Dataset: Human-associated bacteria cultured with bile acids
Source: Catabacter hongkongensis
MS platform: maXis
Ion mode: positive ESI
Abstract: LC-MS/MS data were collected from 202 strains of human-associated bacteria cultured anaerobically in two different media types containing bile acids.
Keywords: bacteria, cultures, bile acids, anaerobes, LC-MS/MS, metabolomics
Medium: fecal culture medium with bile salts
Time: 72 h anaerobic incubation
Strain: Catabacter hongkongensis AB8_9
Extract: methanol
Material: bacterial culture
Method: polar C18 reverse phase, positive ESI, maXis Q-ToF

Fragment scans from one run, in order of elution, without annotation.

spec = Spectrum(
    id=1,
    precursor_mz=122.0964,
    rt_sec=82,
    mz=[77.0373,78.0389,79.0541,80.0563,81.0332,93.0702,95.0487,103.0545,104.0582,105.0432,105.0693,106.0745,107.0700,120.0455],
    height=[70.2,7.2,44.6,6.7,13.9,6.9,22.6,47.8,25.2,18.5,100.0,20.7,5.4,5.6]
)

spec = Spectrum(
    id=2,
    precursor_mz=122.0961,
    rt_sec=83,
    mz=[77.0379,78.0328,79.0532,80.0529,81.0359,82.9372,95.0481,96.9937,99.9477,103.0524,104.0569,105.0443,105.0690,106.0464,109.0547,109.9425,112.0397,120.0830],
    height=[48.3,5.0,50.0,8.4,6.2,3.3,14.8,7.0,4.0,37.9,6.0,11.7,100.0,4.3,3.6,6.5,4.1,4.6]
)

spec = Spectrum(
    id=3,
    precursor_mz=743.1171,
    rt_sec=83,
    mz=[84.9582,105.0696,122.0980,145.0282,171.0120,230.0506,240.0445,285.0770,307.0705,315.9611,385.0989,397.1385,398.0367,455.0333,457.1017,479.2278,501.2329,519.1177,528.9386,540.0164,562.8450,564.1351,566.2244,622.0278,623.0332,624.0322,644.0517,739.3016],
    height=[2.5,24.1,11.9,3.2,2.8,2.6,2.6,2.7,2.6,2.5,3.0,2.6,4.0,2.6,2.6,2.6,2.6,3.0,2.6,6.2,2.7,2.9,2.9,100.0,18.1,6.7,3.2,3.3]
)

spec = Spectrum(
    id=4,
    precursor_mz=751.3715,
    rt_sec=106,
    mz=[129.0542,131.0291,155.0819,161.0588,189.0865,226.1565,227.1330,240.9625,243.1964,287.0749,292.9865,301.1196,330.2104,380.1602,403.9821,419.9781,488.1577,488.2195,534.7042,552.0333,556.6613,566.0386,570.2745,575.5256,590.7488,602.0175,727.1620,751.3708],
    height=[13.6,12.5,9.3,11.3,11.9,21.8,10.1,10.1,8.2,9.7,9.3,10.5,11.1,11.1,10.9,11.5,10.3,9.1,10.1,10.1,11.3,9.3,9.1,8.4,10.5,17.5,9.7,100.0]
)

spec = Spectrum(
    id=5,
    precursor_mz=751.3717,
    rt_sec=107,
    mz=[84.0853,129.0510,226.1552,227.1601,244.2114,282.1443,283.1718,301.1961,302.1906,358.0969,363.1315,371.4181,398.1135,398.4632,423.1848,450.1344,451.1865,469.2776,470.2684,495.4687,536.5154,543.0526,607.7212,609.2576,622.0206,653.6479,666.0458,751.3770],
    height=[6.6,11.8,19.6,9.2,6.6,7.1,9.6,20.5,7.7,7.7,9.2,10.4,6.6,6.5,6.6,7.0,10.4,6.8,8.7,6.6,7.6,7.7,7.6,6.5,8.7,7.3,6.8,100.0]
)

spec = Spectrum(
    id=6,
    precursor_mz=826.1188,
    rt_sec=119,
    mz=[132.0852,186.0699,188.0711,189.0766,205.0977,216.9757,280.1182,477.9969,540.0084,547.4734,558.0269,621.9506,622.0276,623.0323,636.7894,649.3312,715.2152],
    height=[2.8,2.8,41.4,3.7,16.4,2.1,4.6,3.3,2.4,2.4,2.2,3.6,100.0,11.6,2.2,2.5,2.0]
)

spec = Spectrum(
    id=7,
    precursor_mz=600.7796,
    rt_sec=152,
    mz=[86.0596,86.0961,120.0793,143.1159,171.0762,173.0925,174.0954,177.1028,188.1039,205.0939,209.0940,256.1643,284.1614,285.1632,286.1413,327.1665,341.1826,355.1635,371.1597,375.1705,412.1926,454.2265,460.2587,461.2528,488.2523,523.2156,541.2256,542.2352],
    height=[3.6,10.4,7.4,4.4,22.8,100.0,10.7,12.8,11.9,3.6,6.2,9.9,13.9,4.0,10.1,4.7,7.2,5.0,7.7,5.7,5.6,3.7,14.6,3.9,10.4,8.2,32.9,7.5]
)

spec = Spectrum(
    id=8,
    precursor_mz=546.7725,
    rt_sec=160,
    mz=[84.0797,86.0953,104.0522,118.0620,129.1017,143.1177,146.0625,159.0900,160.0929,183.1482,185.1300,188.0711,189.0800,190.0758,205.0969,206.0976,211.1470,215.1226,302.1681,318.1791,325.6628,345.1772,350.1925,384.1946,415.2369,446.2255,462.2406,529.2679],
    height=[4.0,13.1,7.1,3.9,14.9,5.3,9.7,13.3,4.5,16.6,3.8,100.0,14.9,6.2,28.6,6.8,12.0,4.2,4.3,5.5,10.0,3.9,5.1,4.8,15.2,7.0,5.9,6.8]
)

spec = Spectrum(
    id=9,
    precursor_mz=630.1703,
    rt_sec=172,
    mz=[85.0270,86.0956,120.0821,129.0578,129.1039,132.0120,147.0643,151.0777,169.0960,201.0129,303.0894,304.0874,316.0794,325.0723,331.1004,337.0438,341.0379,345.0970,395.0664,397.2944,401.0762,431.1335,476.1161,477.1146,478.1209,483.1114,487.1252,628.3530],
    height=[16.1,10.4,7.4,8.4,12.8,7.0,6.8,7.4,8.0,6.3,100.0,10.8,11.8,29.4,74.3,9.1,8.4,11.4,8.1,7.0,8.8,7.8,36.0,13.4,9.3,19.6,12.5,6.6]
)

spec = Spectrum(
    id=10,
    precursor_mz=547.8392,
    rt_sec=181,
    mz=[86.0956,98.0631,104.0546,127.0830,176.0726,183.1494,211.1400,221.1048,227.1770,231.1680,232.1744,254.1562,267.1432,268.1672,314.1946,318.1859,342.1841,354.2230,354.7394,362.2200,376.2134,376.7154,389.2443,401.1751,410.2493,415.2416,432.7555,538.2429],
    height=[84.8,10.7,12.1,15.3,12.3,23.5,16.5,9.6,16.0,15.8,9.6,20.2,18.4,10.3,11.4,11.0,19.7,9.9,11.2,18.4,100.0,12.0,9.7,12.7,11.2,9.6,26.5,11.4]
)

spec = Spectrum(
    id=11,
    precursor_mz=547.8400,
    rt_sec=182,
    mz=[86.0952,104.0526,118.0825,120.0832,130.0508,143.1218,169.1330,183.1505,184.1497,199.1804,206.1001,211.1419,231.1712,313.6909,324.1797,327.6855,328.1951,336.2017,342.1852,343.6902,353.2297,354.2241,376.2183,376.7238,414.1614,418.7715,432.7521,475.7350],
    height=[100.0,15.5,15.7,15.0,12.9,11.8,11.4,25.2,25.0,21.3,12.2,10.7,31.2,21.3,13.6,20.8,14.2,12.3,13.6,14.6,14.6,11.6,89.2,27.3,13.1,14.2,14.6,13.8]
)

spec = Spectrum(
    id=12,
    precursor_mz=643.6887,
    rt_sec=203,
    mz=[86.0980,88.9804,112.0891,120.0832,183.1135,199.1158,227.1049,228.1101,245.1220,258.0482,276.1070,284.0323,326.1747,328.7104,330.9846,333.0640,334.0656,417.8438,463.9647,495.3285,518.3341,520.3124,526.1610,526.2723,549.9871,583.3414,595.9510,602.0232],
    height=[7.6,7.4,6.1,5.4,5.7,8.8,10.3,5.4,6.7,5.7,5.7,6.4,7.2,6.1,5.5,100.0,21.1,5.8,6.3,6.7,5.4,5.9,5.6,6.9,9.8,5.6,6.5,30.6]
)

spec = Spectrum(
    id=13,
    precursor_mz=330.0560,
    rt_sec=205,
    mz=[84.9611,86.0250,93.0636,108.0445,127.0502,138.0990,155.0684,156.0118,156.0786,174.9834,176.9569,177.0486,182.0185,193.0505,200.9597,211.1157,227.0218,240.1383,245.1079,256.9954,263.9079,274.9430,289.1036,311.0785,311.9162,319.0783,328.1682,330.0533],
    height=[34.6,27.4,29.4,51.0,30.7,47.1,27.4,90.2,80.4,22.9,25.5,24.8,27.4,24.2,27.4,22.9,34.0,25.5,41.2,22.2,23.5,30.1,25.5,100.0,34.6,21.6,30.1,99.4]
)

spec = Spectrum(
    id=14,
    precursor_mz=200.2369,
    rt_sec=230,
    mz=[91.0507,93.0578,116.1477,122.9505,133.9644,137.1331,139.0801,140.9588,158.0963,160.9535,170.0995,175.9853,194.9987,200.2394],
    height=[8.7,3.9,12.9,7.4,7.6,6.4,6.8,8.7,6.3,4.4,7.2,7.0,7.6,100.0]
)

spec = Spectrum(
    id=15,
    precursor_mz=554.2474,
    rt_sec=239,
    mz=[86.0624,184.0739,213.1319,320.1592,337.8081,349.1480,362.0791,371.8243,374.8036,395.2498,413.2630,417.2307,418.1722,451.3157,453.4940,461.2075,494.7669,500.2169,511.2335,514.9620,518.2203,518.2519,519.2259,519.8923,536.0213,536.2316,537.2397,554.2478],
    height=[1.1,1.1,1.6,1.3,1.5,1.1,1.5,1.5,1.5,1.8,1.1,1.3,1.4,1.3,1.4,1.2,1.2,2.0,1.4,1.3,3.1,2.7,1.7,1.3,1.1,12.8,4.4,100.0]
)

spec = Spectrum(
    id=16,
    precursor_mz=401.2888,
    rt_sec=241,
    mz=[99.9716,117.9592,133.9707,155.0103,178.0163,185.9827,204.0264,211.9787,233.0217,237.9786,238.9146,246.9181,247.0391,250.8686,256.9005,274.9252,289.9348,319.8103,326.8828,336.9833,338.0434,351.9572,353.9587,354.9713,381.3102,385.1568,391.9859,401.2868],
    height=[6.8,14.4,17.8,6.2,7.5,8.0,12.5,7.1,6.1,6.6,8.4,6.6,7.1,6.1,8.6,8.4,7.7,7.0,11.9,7.7,9.1,8.6,6.4,13.2,8.2,6.2,6.2,100.0]
)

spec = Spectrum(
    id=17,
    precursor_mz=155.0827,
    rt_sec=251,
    mz=[78.9867,96.0792,102.9460,105.0712,109.0744,116.0025,153.1389],
    height=[6.2,16.8,8.3,10.4,8.8,8.5,100.0]
)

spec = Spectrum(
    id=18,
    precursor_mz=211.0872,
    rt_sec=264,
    mz=[80.0480,84.0814,84.9613,88.9084,91.0555,93.0674,98.0620,114.0480,118.9212,131.9298,138.1263,148.8947,149.9364,154.0748,155.1610,164.9905,166.0634,167.0602,167.9180,169.0193,169.0748,170.1875,173.1002,183.9127,186.9673,193.0729,194.0702,211.0833],
    height=[10.3,11.1,22.5,11.8,8.8,6.5,13.7,6.7,6.7,6.9,12.0,13.0,10.9,18.1,14.9,10.3,19.1,7.8,12.2,8.6,55.0,8.4,10.3,9.7,7.4,40.1,7.4,100.0]
)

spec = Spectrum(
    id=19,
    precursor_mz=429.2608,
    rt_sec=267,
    mz=[130.0530,136.9290,143.0857,155.0822,170.8584,181.0475,200.0240,201.1071,203.0372,213.1570,218.8697,220.1040,245.0760,250.9304,261.1490,296.0540,310.8740,331.2088,331.9558,352.9985,362.8711,364.9038,372.9850,373.0607,373.9974,398.0746,410.7153,429.2648],
    height=[9.9,12.4,11.4,9.1,9.4,8.9,10.7,12.4,8.6,10.7,8.4,10.4,16.2,10.2,8.6,10.9,12.2,11.4,7.6,9.9,9.9,10.4,8.9,8.4,10.4,8.4,11.7,100.0]
)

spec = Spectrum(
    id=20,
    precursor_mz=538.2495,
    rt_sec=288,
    mz=[99.9882,120.9856,134.9293,160.9277,162.9021,177.0378,184.0728,229.0485,248.9191,286.1396,352.1908,352.8628,356.3334,361.8901,391.0289,394.8459,398.8000,403.8535,416.0216,416.1543,421.0656,423.4718,447.0980,460.7646,467.0140,483.5583,520.2490,538.2496],
    height=[11.5,8.0,8.3,9.9,15.2,10.3,47.4,9.0,7.4,9.0,11.0,9.2,9.2,10.1,8.0,9.4,7.6,10.6,8.5,8.3,7.4,8.5,8.5,7.6,7.6,11.7,20.5,100.0]
)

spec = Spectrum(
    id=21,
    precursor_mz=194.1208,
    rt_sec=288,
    mz=[79.0537,80.0483,107.0480,112.9896,135.0435,136.0490,136.0894,139.1218,148.1104,151.0863,154.9442,163.9605,179.9697,183.9037,190.9712],
    height=[16.2,7.0,55.3,5.5,100.0,14.0,8.3,7.2,8.8,8.1,5.0,7.5,13.8,8.1,9.6]
)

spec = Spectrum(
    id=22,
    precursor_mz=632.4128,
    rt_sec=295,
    mz=[213.1651,245.1526,299.2013,337.2513,355.2635,356.2667,357.2696,373.2742,374.2765,428.2717,428.7749,431.2779,432.2815,447.2383,448.2434,465.2525,466.2549,467.2618,483.2668,484.2707],
    height=[3.4,3.8,2.2,5.2,100.0,30.1,3.9,28.9,8.4,2.5,3.0,8.7,3.8,12.9,3.5,30.0,7.7,2.8,4.2,2.1]
)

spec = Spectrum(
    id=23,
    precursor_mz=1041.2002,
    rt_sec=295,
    mz=[355.2620,356.2663,373.2754,374.2784,391.2807,428.7723,614.4033,614.9062,623.4117,623.9146,624.4125,632.4111,632.9142,633.4149,633.9132,634.4124,799.5715,800.5979,817.5831,818.5836,819.5826,836.5552,837.0526,837.5226,855.5280,856.5369,857.5358,859.5330],
    height=[30.3,6.5,63.3,15.2,5.1,4.8,5.5,4.6,11.7,8.7,3.5,100.0,88.0,37.0,8.2,2.9,7.1,3.9,35.3,13.3,4.3,12.1,6.1,7.0,64.3,35.2,8.8,3.4]
)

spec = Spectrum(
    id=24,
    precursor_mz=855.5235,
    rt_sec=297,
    mz=[156.0873,185.0939,201.1763,203.1050,226.1115,316.1581,339.2708,355.2621,414.3008,447.2457,448.2591,449.2504,451.2361,453.2134,456.7566,465.2505,466.2699,483.2606,485.2854,524.7176,532.2338,550.2271,651.3129,652.5514,688.8307,727.3223,796.8519,855.5332],
    height=[5.0,4.1,3.1,3.0,3.1,3.5,2.9,4.4,9.2,33.0,12.2,4.9,3.0,3.5,3.7,46.7,6.8,18.1,4.6,3.9,3.1,3.4,4.4,3.3,3.4,3.7,3.2,100.0]
)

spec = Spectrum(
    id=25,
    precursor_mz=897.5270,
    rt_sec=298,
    mz=[82.9441,346.1510,350.1506,355.2746,356.2632,373.2752,417.1832,431.2804,432.2734,453.2522,454.2523,455.2613,465.2519,488.2104,488.2769,489.2346,490.2392,491.2332,492.2397,493.2304,566.8163,642.3820,651.8747,841.3782,856.5298,858.0470,861.5388,862.5431],
    height=[2.9,2.9,3.4,8.7,3.2,4.5,2.9,16.4,4.3,16.4,4.2,5.6,4.4,2.7,4.3,100.0,35.3,20.3,4.4,4.1,3.3,2.7,3.6,3.9,6.4,3.1,3.3,3.6]
)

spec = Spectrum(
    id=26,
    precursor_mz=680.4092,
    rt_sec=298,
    mz=[82.0741,290.0518,355.2649,356.2681,373.2746,410.2544,419.7843,428.2701,428.7293,428.9928,447.2374,462.1927,465.2583,483.2715,505.6995,531.9030,545.2182,577.6356,614.9036,624.3754,631.8391,632.3562,632.7910,633.0683,633.2150,634.8943,642.8503,668.4127],
    height=[5.2,4.6,100.0,33.4,52.6,8.1,5.3,4.4,5.2,4.5,9.2,4.3,29.3,7.0,4.3,6.9,8.1,6.8,5.1,5.2,4.4,5.6,4.5,4.5,4.8,4.4,5.1,4.5]
)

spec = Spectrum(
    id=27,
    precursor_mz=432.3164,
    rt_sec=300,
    mz=[107.0857,114.1010,126.0898,140.9668,147.1195,157.1012,163.1105,171.1194,193.0646,207.1351,214.8971,215.1542,215.1749,227.1876,239.1756,249.1674,252.2134,258.8762,260.9089,266.1405,266.1711,267.7175,333.1285,372.2407,377.7427,389.1648,395.2535,413.2782],
    height=[51.3,60.5,53.9,53.9,53.9,50.0,55.3,68.4,65.8,80.2,55.3,55.3,52.6,76.3,55.3,61.8,55.3,53.9,79.0,55.3,61.8,52.6,75.0,96.1,56.6,53.9,64.5,100.0]
)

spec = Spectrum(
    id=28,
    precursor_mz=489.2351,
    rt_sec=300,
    mz=[80.9487,98.9859,153.0853,154.9435,186.0447,189.1265,197.1529,229.1577,253.8579,258.9187,309.0840,317.9650,328.0136,344.2788,353.6665,356.2687,370.1629,385.2096,393.3686,397.0697,411.2281,429.2271,431.2836,435.2422,447.2449,453.2567,458.3279,465.2527],
    height=[19.2,11.4,11.2,10.7,11.7,13.6,10.7,9.7,10.9,10.2,13.1,9.7,10.5,10.2,9.7,23.6,11.9,10.5,11.9,14.1,12.2,19.9,52.3,9.7,100.0,32.8,12.9,83.7]
)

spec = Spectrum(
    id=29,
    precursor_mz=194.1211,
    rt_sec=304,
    mz=[77.0416,84.9616,90.9048,98.9875,103.0571,105.0701,107.0485,108.0788,135.0449,136.0511,136.0887,136.9327,136.9663,137.0482,163.0446,186.9350,192.1773],
    height=[13.7,8.4,4.6,7.0,6.8,6.4,34.2,4.3,100.0,7.3,8.5,9.7,3.8,4.1,6.2,6.1,7.8]
)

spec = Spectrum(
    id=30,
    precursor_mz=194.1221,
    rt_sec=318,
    mz=[79.0555,84.9373,98.0614,102.9495,107.0493,109.9310,128.9962,134.8969,135.0436,136.0482,136.9286,137.0860,149.9600,156.9393,166.0914,169.9556,186.9339,188.9780],
    height=[7.5,5.7,7.5,5.7,37.5,5.7,5.2,3.4,100.0,11.4,5.7,6.0,5.2,5.8,6.6,5.7,3.0,7.6]
)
